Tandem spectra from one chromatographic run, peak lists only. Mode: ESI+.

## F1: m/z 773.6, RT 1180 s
536.5[0.04]
537.7[0.08]
555.6[0.05]
668.6[0.05]
669.7[0.31]
687.6[0.05]
713.6[0.11]
727.6[0.04]
728.9[0.12]
729.6[1.00]

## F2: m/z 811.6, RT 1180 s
507.5[0.03]
627.7[0.03]
643.6[0.12]
685.6[0.74]
723.6[0.05]
725.6[1.00]
759.4[0.04]
767.5[0.92]
789.6[0.04]
793.6[0.03]

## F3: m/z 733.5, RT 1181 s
417.5[0.08]
418.5[0.09]
419.5[0.08]
435.4[0.11]
436.5[0.18]
437.5[0.16]
671.5[0.08]
672.7[0.34]
673.5[1.00]
715.6[0.13]

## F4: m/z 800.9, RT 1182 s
643.5[0.23]
685.6[0.36]
725.7[0.22]
745.6[1.00]
746.7[0.19]
756.7[0.12]
767.5[0.19]
778.5[0.15]
789.6[0.71]
790.7[0.15]

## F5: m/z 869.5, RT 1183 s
627.6[0.09]
683.8[0.05]
685.5[0.70]
693.5[0.09]
767.6[0.07]
781.7[0.06]
783.5[0.31]
809.5[0.07]
811.5[0.07]
825.4[1.00]

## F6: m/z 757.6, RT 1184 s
461.5[0.04]
479.7[0.04]
521.6[0.06]
539.6[0.12]
593.5[0.16]
653.6[0.86]
671.7[0.07]
695.7[0.04]
697.5[0.50]
713.6[1.00]

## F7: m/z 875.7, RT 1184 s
553.5[0.03]
571.6[0.02]
769.7[0.07]
787.7[0.12]
813.7[0.20]
831.7[0.23]
857.6[1.00]

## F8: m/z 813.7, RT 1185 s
686.9[0.16]
687.8[0.48]
725.0[0.08]
725.7[0.19]
726.8[0.11]
727.6[0.59]
751.5[0.05]
769.4[1.00]
771.6[0.19]
795.6[0.13]

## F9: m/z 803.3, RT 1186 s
685.7[0.32]
729.4[0.42]
742.8[0.21]
745.6[0.22]
750.8[0.41]
751.7[0.24]
758.7[0.53]
759.7[0.77]
780.9[1.00]
785.6[0.28]

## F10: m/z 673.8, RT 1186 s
523.6[0.16]
541.7[0.11]
543.0[0.10]
543.6[1.00]
544.6[0.26]
613.5[0.19]
629.6[0.34]
641.6[0.40]
655.6[0.19]
673.6[0.56]

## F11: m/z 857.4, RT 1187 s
535.5[0.22]
553.6[0.13]
709.8[0.24]
751.6[0.42]
753.7[0.15]
769.6[0.78]
771.7[0.06]
797.6[0.14]
812.7[0.08]
813.6[1.00]

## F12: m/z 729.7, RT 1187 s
415.4[0.04]
433.6[0.08]
451.4[0.07]
493.5[0.04]
625.5[0.14]
643.5[0.04]
651.6[0.19]
669.6[0.41]
685.7[1.00]
711.6[0.28]

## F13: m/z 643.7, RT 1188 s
480.7[0.05]
493.5[0.35]
494.6[0.11]
511.5[0.19]
527.6[1.00]
528.5[0.31]
565.4[0.05]
625.7[0.17]
626.5[0.08]
643.6[0.51]

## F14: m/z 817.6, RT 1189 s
305.0[0.06]
417.5[0.19]
435.5[0.21]
477.6[0.11]
495.3[0.10]
739.6[0.08]
755.6[0.10]
757.7[1.00]
773.6[0.36]
799.6[0.37]

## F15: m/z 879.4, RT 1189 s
667.7[0.25]
707.6[0.17]
709.6[1.00]
727.7[0.04]
749.5[0.61]
791.5[0.16]
793.6[0.06]
835.4[0.37]
861.6[0.02]

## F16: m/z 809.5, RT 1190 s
625.6[0.02]
663.7[0.02]
683.7[0.60]
705.6[0.03]
721.4[0.02]
723.5[1.00]
749.5[0.02]
765.5[0.75]

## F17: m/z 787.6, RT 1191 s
551.7[0.03]
569.6[0.05]
683.6[0.08]
725.7[0.47]
727.6[0.04]
743.6[0.64]
769.6[1.00]

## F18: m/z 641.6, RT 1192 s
491.5[0.59]
492.4[0.09]
509.5[0.36]
525.4[1.00]
526.6[0.13]
611.6[0.49]
623.6[0.19]
626.5[0.83]
627.7[0.10]
641.7[0.13]

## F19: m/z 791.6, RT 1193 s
605.6[0.02]
665.7[0.25]
687.5[0.07]
705.7[1.00]
728.9[0.03]
729.6[0.14]
747.1[0.08]
747.7[0.31]
769.7[0.03]
773.6[0.25]

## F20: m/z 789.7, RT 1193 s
553.7[0.02]
667.6[0.03]
685.7[0.05]
703.6[0.05]
727.6[0.56]
729.7[0.02]
745.6[0.82]
771.6[1.00]

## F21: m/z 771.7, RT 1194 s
493.5[0.03]
535.6[0.05]
551.5[0.04]
552.7[0.09]
553.6[0.13]
667.6[0.16]
685.5[0.04]
711.5[0.09]
727.6[1.00]
753.5[0.02]

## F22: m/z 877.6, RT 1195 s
665.6[0.07]
707.6[0.51]
747.5[0.62]
789.4[0.98]
790.6[0.04]
791.5[0.03]
811.7[0.03]
833.4[1.00]
855.4[0.06]
859.7[0.05]

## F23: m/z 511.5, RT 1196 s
227.1[0.07]
335.3[0.06]
361.5[0.07]
377.4[0.07]
379.3[0.17]
397.4[0.16]
415.5[0.13]
433.4[0.57]
451.5[1.00]
493.4[0.58]

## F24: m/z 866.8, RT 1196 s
707.7[0.35]
757.5[0.32]
767.7[0.69]
778.6[0.43]
800.6[0.37]
811.6[0.48]
822.6[0.76]
833.5[1.00]
844.9[0.93]
855.5[0.59]

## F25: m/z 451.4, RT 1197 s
335.4[0.07]
353.5[0.06]
361.4[0.08]
377.5[0.07]
379.5[0.14]
381.4[0.08]
405.5[0.07]
415.5[0.16]
423.5[0.08]
433.4[1.00]

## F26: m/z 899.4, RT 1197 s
687.6[0.04]
727.6[0.16]
769.0[0.05]
769.7[0.07]
813.5[1.00]
833.3[0.04]
834.6[0.04]
854.8[0.09]
855.6[0.20]
877.4[0.07]

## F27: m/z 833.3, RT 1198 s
707.7[0.37]
745.1[0.08]
745.8[0.15]
747.7[0.31]
788.6[0.11]
789.6[1.00]
810.9[0.09]
811.6[0.21]
814.8[0.15]
815.6[0.53]

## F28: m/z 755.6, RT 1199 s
433.5[0.18]
450.8[0.02]
451.6[0.03]
651.7[0.03]
667.6[0.40]
669.5[0.05]
683.7[0.02]
695.7[0.05]
711.6[1.00]
737.5[0.04]

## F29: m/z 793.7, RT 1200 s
667.7[0.35]
707.5[1.00]
724.7[0.02]
749.6[0.17]
771.2[0.02]
775.6[0.03]

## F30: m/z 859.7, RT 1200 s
535.5[0.10]
536.6[0.14]
537.7[0.21]
555.6[0.09]
711.6[0.16]
729.7[0.10]
755.6[0.10]
771.7[0.48]
791.6[0.09]
815.5[1.00]

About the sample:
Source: Actaea racemosa
Mass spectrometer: LTQ XL
Sample: material: seed extract
Title: Analysis of botanicals and botanical supplements by LC-MS/MS-based molecular networking: approaches for annotating plant metabolites and authentication
MassIVE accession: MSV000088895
